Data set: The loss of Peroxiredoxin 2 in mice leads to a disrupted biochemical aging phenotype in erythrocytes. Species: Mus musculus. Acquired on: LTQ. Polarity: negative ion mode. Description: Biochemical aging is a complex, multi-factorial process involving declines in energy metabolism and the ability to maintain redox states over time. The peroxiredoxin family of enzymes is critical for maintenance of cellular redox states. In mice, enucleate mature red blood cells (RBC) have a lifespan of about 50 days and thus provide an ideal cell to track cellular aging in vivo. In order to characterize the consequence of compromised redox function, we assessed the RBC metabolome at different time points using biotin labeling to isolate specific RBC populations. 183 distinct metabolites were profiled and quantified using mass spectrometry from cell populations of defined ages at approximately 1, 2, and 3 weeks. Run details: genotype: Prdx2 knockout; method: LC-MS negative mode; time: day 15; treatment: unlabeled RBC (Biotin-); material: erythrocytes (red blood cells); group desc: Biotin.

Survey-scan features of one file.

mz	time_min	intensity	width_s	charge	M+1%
404.3	3.87	1.3e3	5	-	-
387.0	3.87	1.3e3	6	-	-
418.5	3.88	2.7e3	6	-	-
313.4	3.88	2.7e3	5	-	-
373.6	3.88	1.5e3	10	-	-
309.3	3.88	1.5e3	7	-	-
495.6	3.88	1.4e3	5	-	-
128.2	3.89	2.9e3	14	-	-
142.1	3.89	2.7e3	4	-	-
370.9	3.89	2.1e3	12	-	-
356.2	3.89	2.0e3	4	-	-
378.9	3.89	1.7e3	3	-	-
343.1	3.89	1.5e3	7	-	-
362.4	3.89	1.4e3	8	-	-
312.9	3.90	5.1e3	6	-	-
226.3	3.90	2.4e3	6	-	-
329.8	3.90	1.7e3	11	-	-
462.5	3.90	1.3e3	3	-	-
356.6	3.90	3.3e3	10	-	-
273.0	3.90	3.1e3	6	-	-
357.6	3.90	1.6e3	4	-	-
539.9	3.90	1.5e3	5	-	-
446.1	3.91	2.0e3	8	-	-
484.1	3.91	1.7e3	4	-	-
520.8	3.91	1.6e3	5	-	-
236.2	3.91	1.5e3	5	-	-
385.0	3.91	1.4e3	5	-	-
486.9	3.91	1.4e3	5	-	-
374.2	3.91	1.3e3	3	-	-
280.6	3.92	2.0e3	3	-	-
456.8	3.92	1.6e3	9	-	-
478.3	3.92	1.4e3	7	-	-
529.6	3.92	1.4e3	3	-	-
461.5	3.92	1.3e3	10	-	-
530.0	3.93	2.5e3	3	1	35
258.3	3.93	2.2e3	4	-	-
237.1	3.93	2.0e3	5	-	-
439.5	3.93	1.4e3	6	-	-
444.6	3.93	1.3e3	4	-	-
500.6	3.93	2.2e3	9	-	-
344.5	3.93	1.9e3	11	-	-
518.8	3.93	1.7e3	2	-	-
478.9	3.93	1.6e3	7	-	-
430.9	3.93	1.4e3	9	-	-
465.4	3.93	1.3e3	6	-	-
348.7	3.93	1.3e3	4	-	-
396.6	3.94	2.2e3	7	-	-
331.3	3.94	1.7e3	3	-	-
482.1	3.94	1.6e3	10	-	-
346.1	3.94	1.4e3	3	-	-
428.1	3.94	1.3e3	5	-	-
202.2	3.95	4.6e3	3	-	-
350.6	3.95	3.5e3	15	-	-
345.1	3.95	3.2e3	4	-	-
418.2	3.95	2.9e3	11	-	-
411.1	3.95	1.7e3	5	-	-
406.4	3.95	1.6e3	2	-	-
315.6	3.95	1.5e3	3	-	-
347.1	3.95	1.4e3	5	-	-
207.1	3.96	2.7e3	25	-	-
303.3	3.96	2.2e3	9	-	-
443.0	3.96	2.1e3	3	-	-
456.4	3.96	1.9e3	4	-	-
245.9	3.96	1.4e3	9	-	-
242.3	3.96	1.2e4	2	-	-
518.2	3.96	3.9e3	4	1	22
328.4	3.96	2.9e3	6	-	-
340.9	3.96	2.1e3	4	-	-
478.0	3.96	1.4e3	8	-	-
602.1	3.96	1.3e3	2	-	-
298.2	3.97	6.4e3	2	-	-
362.9	3.97	1.7e3	5	-	-
688.9	3.97	1.6e3	3	-	-
448.7	3.97	1.6e3	4	-	-
337.0	3.97	1.5e3	4	-	-
463.6	3.97	1.4e3	4	-	-
559.5	3.97	1.4e3	4	-	-
341.3	3.98	2.4e3	3	-	-
314.7	3.98	2.3e3	5	-	-
280.3	3.98	1.8e3	4	-	-
484.7	3.98	1.7e3	7	-	-
396.3	3.99	1.9e3	4	-	-
384.5	3.99	1.5e3	4	-	-
412.6	3.99	1.5e3	4	-	-
246.0	3.99	1.4e3	14	-	-
459.0	3.99	1.4e3	3	-	-
493.5	3.99	1.4e3	5	-	-
340.4	3.99	1.9e3	5	-	-
496.5	3.99	1.7e3	3	-	-
429.8	3.99	1.7e3	3	-	-
325.2	3.99	1.7e3	17	-	-
385.5	3.99	1.5e3	3	-	-
259.1	4.00	5.1e3	3	-	-
462.8	4.00	1.7e3	3	-	-
386.7	4.00	1.7e3	6	-	-
476.9	4.00	1.5e3	11	-	-
368.5	4.00	1.5e3	4	-	-
474.6	4.00	1.5e3	4	-	-
326.9	4.01	2.0e3	2	-	-
329.3	4.01	1.9e3	4	-	-
626.9	4.01	1.4e3	3	-	-
412.2	4.01	1.4e3	5	-	-
467.5	4.01	1.4e3	4	-	-
490.7	4.01	1.4e3	5	-	-
252.2	4.02	2.6e3	2	-	-
325.9	4.02	1.3e3	4	-	-
357.2	4.02	2.9e3	4	-	-
225.1	4.02	2.8e3	7	-	-
193.1	4.02	2.5e3	4	-	-
399.9	4.02	1.9e3	4	-	-
365.3	4.02	1.7e3	9	-	-
602.9	4.02	1.4e3	4	-	-
313.1	4.03	1.5e4	2	-	-
314.2	4.03	5.7e3	3	-	-
367.5	4.03	3.9e3	2	-	-
275.0	4.03	2.8e3	3	-	-
309.2	4.03	2.7e3	3	-	-
502.4	4.03	2.4e3	3	-	-
568.3	4.03	2.0e3	3	-	-
794.9	4.03	1.9e3	3	-	-
296.4	4.03	1.9e3	10	-	-
382.8	4.03	1.7e3	2	-	-
395.1	4.03	1.7e3	3	-	-
687.2	4.03	1.6e3	3	-	-
378.3	4.03	1.6e3	2	-	-
387.7	4.03	1.6e3	4	-	-
405.5	4.03	1.5e3	3	-	-
628.1	4.03	1.4e3	6	-	-
219.2	4.04	1.6e4	3	-	-
253.1	4.04	1.0e4	3	-	-
178.2	4.04	6.1e3	3	-	-
330.7	4.04	3.4e3	6	-	-
683.7	4.04	3.2e3	4	-	-
300.1	4.04	2.9e3	4	-	-
475.6	4.04	2.9e3	3	-	-
668.0	4.04	2.5e3	4	-	-
610.8	4.04	2.3e3	3	-	-
448.7	4.04	2.2e3	2	-	-
434.1	4.04	2.2e3	3	-	-
716.2	4.04	2.1e3	3	-	-
459.4	4.04	1.9e3	3	-	-
359.2	4.04	1.6e3	6	-	-
734.1	4.04	1.6e3	3	-	-
508.5	4.04	1.5e3	5	-	-
514.3	4.04	1.4e3	2	-	-
375.7	4.04	1.3e3	6	-	-
355.0	4.04	1.3e3	7	-	-
503.5	4.04	1.3e3	3	-	-
432.1	4.04	1.3e3	4	-	-
220.0	4.05	1.6e4	2	-	-
587.8	4.05	1.2e4	3	-	-
218.2	4.05	6.2e3	3	-	-
333.6	4.05	5.1e3	2	-	-
339.4	4.05	3.6e3	3	-	-
381.4	4.05	3.1e3	3	-	-
511.0	4.05	3.0e3	3	1	32
338.3	4.05	2.5e3	4	-	-
494.2	4.05	2.4e3	4	1	34
398.6	4.05	2.3e3	3	-	-
540.3	4.05	2.2e3	3	-	-
509.6	4.05	2.0e3	4	-	-
413.5	4.05	1.9e3	4	-	-
423.7	4.05	1.8e3	5	-	-
642.6	4.05	1.6e3	3	-	-
290.6	4.05	1.6e3	3	-	-
571.5	4.05	1.6e3	2	-	-
438.8	4.05	1.4e3	3	-	-
622.1	4.05	1.3e3	2	-	-
203.2	4.05	1.0e4	3	-	-
372.6	4.05	3.8e3	9	-	-
174.3	4.05	3.1e3	5	-	-
730.9	4.05	2.6e3	4	-	-
373.8	4.05	2.5e3	4	-	-
636.4	4.05	2.3e3	2	-	-
556.3	4.05	2.3e3	5	-	-
580.6	4.05	2.0e3	2	-	-
436.9	4.05	1.8e3	5	-	-
308.4	4.05	1.7e3	7	-	-
416.6	4.05	1.7e3	2	-	-
265.3	4.05	1.6e3	5	-	-
679.4	4.05	1.6e3	4	-	-
424.8	4.05	1.6e3	4	-	-
332.8	4.05	1.4e3	2	-	-
634.2	4.05	1.4e3	4	-	-
401.5	4.05	1.4e3	6	-	-
689.4	4.05	1.3e3	3	-	-
380.3	4.05	1.3e3	4	-	-
155.2	4.06	6.6e3	19	-	-
216.2	4.06	2.4e3	9	-	-
814.7	4.06	1.9e3	4	1	49
326.3	4.06	1.7e3	4	-	-
559.5	4.06	1.7e3	3	-	-
263.1	4.06	1.7e3	2	-	-
586.5	4.06	1.6e3	5	-	-
702.4	4.06	1.5e3	4	-	-
747.3	4.06	1.4e3	4	-	-
449.6	4.06	1.4e3	3	-	-
753.9	4.07	2.0e3	5	-	-
347.3	4.07	1.7e3	2	-	-
324.2	4.07	1.7e3	3	-	-
310.5	4.07	1.6e3	4	-	-
643.2	4.07	1.6e3	3	-	-
701.3	4.07	1.6e3	7	-	-
648.3	4.07	5.5e3	3	-	-
608.3	4.07	1.4e3	5	-	-
501.5	4.07	1.3e3	6	-	-
268.4	4.08	2.1e3	6	-	-
428.6	4.08	1.8e3	2	-	-
650.1	4.08	1.5e3	4	-	-
313.1	4.09	9.3e3	3	1	31
588.1	4.09	7.9e3	4	1	44
664.3	4.09	7.8e3	2	1	43
609.9	4.09	1.6e3	3	-	-
240.1	4.09	1.3e3	4	-	-
189.1	4.09	4.0e3	5	-	-
532.8	4.09	3.1e3	3	-	-
329.3	4.09	2.7e3	4	-	-
293.3	4.09	2.4e3	7	-	-
356.2	4.09	1.9e3	3	-	-
626.2	4.10	6.4e3	3	1	46
316.5	4.10	2.2e3	3	-	-
344.1	4.10	1.8e3	6	-	-
635.6	4.10	1.6e3	3	-	-
673.3	4.10	1.3e3	3	-	-
649.3	4.11	1.6e3	5	-	-
353.1	4.11	1.6e3	12	-	-
482.3	4.11	1.5e3	3	-	-
264.3	4.12	2.4e3	5	-	-
367.7	4.12	1.8e3	5	-	-
288.5	4.12	1.4e3	2	-	-
310.4	4.12	2.0e3	2	-	-
340.4	4.12	1.6e3	3	-	-
442.6	4.12	1.5e3	4	-	-
457.6	4.12	1.3e3	4	-	-
364.2	4.13	4.5e3	6	-	-
250.3	4.13	2.9e3	6	-	-
272.4	4.13	2.6e3	3	-	-
342.6	4.13	1.9e3	10	-	-
621.6	4.13	1.5e3	3	-	-
376.8	4.13	1.4e3	9	-	-
657.1	4.13	1.3e3	9	-	-
298.5	4.14	2.2e3	8	-	-
373.5	4.14	2.2e3	2	-	-
386.8	4.14	1.9e3	6	-	-
479.9	4.14	1.8e3	3	-	-
477.8	4.14	1.7e3	7	-	-
329.8	4.14	1.7e3	5	-	-
403.3	4.14	1.7e3	5	-	-
860.0	4.14	1.4e3	4	-	-
402.2	4.14	1.3e3	6	-	-
315.0	4.15	5.0e3	4	1	25
294.0	4.15	2.2e3	3	-	-
352.6	4.15	1.4e3	10	-	-
776.5	4.15	1.4e3	3	-	-
524.5	4.15	3.1e3	7	-	-
252.1	4.15	2.9e3	3	-	-
343.0	4.15	2.1e3	9	-	-
398.9	4.15	1.8e3	5	-	-
400.3	4.15	1.5e3	5	-	-
328.7	4.16	3.9e3	6	-	-
396.5	4.16	1.8e3	6	-	-
479.1	4.16	1.5e3	16	-	-
428.8	4.16	1.4e3	6	-	-
162.2	4.17	7.1e3	4	-	-
313.2	4.17	7.0e3	5	-	-
350.8	4.17	2.5e3	7	-	-
431.5	4.18	1.8e3	6	-	-
476.0	4.18	1.8e3	5	-	-
442.8	4.18	1.7e3	3	-	-
435.3	4.18	1.7e3	5	-	-
460.7	4.18	1.5e3	12	-	-
494.1	4.18	1.4e3	4	-	-
533.9	4.18	1.4e3	3	-	-
487.6	4.18	1.4e3	2	-	-
404.4	4.18	1.4e3	4	-	-
470.3	4.18	1.4e3	3	-	-
502.3	4.18	4.7e3	6	1	45
387.1	4.18	2.1e3	4	-	-
398.6	4.18	1.8e3	3	-	-
344.4	4.18	1.7e3	2	-	-
439.6	4.18	1.6e3	3	-	-
510.8	4.18	1.6e3	6	-	-
476.5	4.18	1.5e3	5	-	-
365.6	4.18	1.4e3	5	-	-
578.4	4.18	1.4e3	5	-	-
520.4	4.19	1.7e3	2	-	-
381.7	4.19	1.4e3	4	-	-
626.5	4.19	1.3e3	3	-	-
417.9	4.20	2.8e3	2	-	-
523.9	4.20	2.2e3	5	-	-
408.6	4.20	2.2e3	5	-	-
372.1	4.20	1.9e3	8	-	-
370.7	4.20	1.8e3	4	-	-
246.1	4.20	1.7e3	12	-	-
390.3	4.20	1.5e3	3	-	-
495.0	4.20	1.4e3	9	-	-
488.5	4.20	1.4e3	7	1	52
237.1	4.21	2.9e3	4	-	-
329.2	4.21	2.6e3	4	-	-
525.7	4.21	2.0e3	3	-	-
370.3	4.21	1.7e3	4	-	-
505.8	4.21	1.6e3	4	-	-
296.3	4.21	1.6e3	6	-	-
656.1	4.21	1.5e3	2	-	-
369.3	4.21	1.4e3	12	-	-
414.7	4.21	1.4e3	6	-	-
314.7	4.21	2.4e3	9	-	-
386.1	4.21	2.0e3	3	-	-
350.6	4.21	1.9e3	6	-	-
787.3	4.21	1.5e3	5	-	-
450.8	4.21	1.3e3	10	-	-
432.0	4.22	1.7e3	3	-	-
429.6	4.22	1.5e3	8	-	-
564.0	4.22	1.3e3	4	-	-
417.1	4.23	2.6e3	6	-	-
436.7	4.23	1.7e3	10	-	-
524.8	4.23	1.3e3	6	-	-
409.6	4.23	1.3e3	5	-	-
498.9	4.24	2.0e3	4	-	-
401.8	4.24	1.9e3	7	-	-
324.4	4.24	1.7e3	10	-	-
395.8	4.25	1.9e3	4	-	-
492.3	4.25	1.9e3	2	-	-
496.7	4.25	1.6e3	5	-	-
629.5	4.25	1.6e3	3	-	-
450.2	4.25	1.4e3	7	-	-
329.7	4.25	2.1e3	5	-	-
399.0	4.25	2.1e3	4	-	-
338.3	4.25	1.9e3	7	-	-
466.8	4.25	1.6e3	4	-	-
532.7	4.25	1.5e3	3	-	-
491.1	4.25	1.4e3	2	-	-
405.7	4.25	1.4e3	5	-	-
326.9	4.26	3.0e3	11	-	-
266.4	4.26	2.5e3	10	-	-
265.1	4.26	2.1e3	12	-	-
371.0	4.26	2.1e3	3	-	-
439.6	4.26	1.9e3	2	-	-
368.8	4.26	1.6e3	5	-	-
538.6	4.26	1.5e3	6	-	-
540.8	4.26	1.4e3	7	-	-
336.8	4.26	1.4e3	3	-	-
490.5	4.27	2.1e3	6	-	-
476.8	4.27	2.0e3	4	-	-
670.0	4.27	1.9e3	4	-	-
353.4	4.27	1.8e3	5	-	-
655.2	4.27	1.6e3	7	-	-
499.3	4.27	1.3e3	3	-	-
328.8	4.28	3.9e3	3	-	-
273.0	4.28	2.8e3	13	-	-
397.6	4.28	1.4e3	4	-	-
461.0	4.28	1.3e3	14	-	-
316.4	4.28	2.8e3	8	-	-
372.4	4.28	2.8e3	4	-	-
404.7	4.28	2.1e3	4	-	-
493.9	4.28	2.1e3	5	-	-
392.6	4.28	2.0e3	17	-	-
477.3	4.28	2.0e3	2	-	-
309.2	4.28	1.9e3	7	-	-
422.7	4.28	1.5e3	2	-	-
364.1	4.29	4.4e3	4	-	-
224.1	4.29	2.1e3	10	-	-
523.2	4.29	1.8e3	4	-	-
517.7	4.29	1.6e3	10	-	-
361.0	4.29	1.5e3	2	-	-
379.0	4.29	1.5e3	4	-	-
377.7	4.29	1.3e3	5	-	-
636.1	4.30	3.1e3	2	-	-
502.0	4.30	2.4e3	5	-	-
453.3	4.30	2.2e3	1	-	-
348.6	4.30	1.8e3	10	-	-
669.2	4.30	1.7e3	4	-	-
389.0	4.30	1.7e3	6	-	-
386.8	4.30	1.6e3	4	-	-
563.3	4.30	1.4e3	4	-	-
333.3	4.31	2.6e3	6	-	-
394.3	4.31	2.3e3	5	-	-
524.3	4.31	2.1e3	8	1	51
408.0	4.31	2.0e3	5	-	-
481.9	4.31	1.5e3	7	-	-
419.3	4.31	1.5e3	10	-	-
127.1	4.31	8.2e3	4	-	-
456.1	4.31	2.4e3	8	-	-
503.2	4.31	2.1e3	3	-	-
460.5	4.31	2.1e3	2	-	-
432.5	4.31	2.1e3	6	-	-
345.2	4.31	1.9e3	3	-	-
411.5	4.31	1.6e3	3	-	-
416.3	4.32	3.8e3	4	-	-
417.3	4.32	2.3e3	7	-	-
324.2	4.32	1.6e3	4	-	-
386.4	4.32	1.5e3	3	-	-
323.1	4.32	1.4e3	2	-	-
539.9	4.32	1.4e3	7	-	-
759.2	4.32	1.3e3	5	-	-
326.9	4.33	2.3e3	7	-	-
670.3	4.33	1.9e3	2	-	-
393.6	4.33	1.7e3	3	-	-
435.6	4.33	1.6e3	7	-	-
439.5	4.33	1.6e3	3	-	-
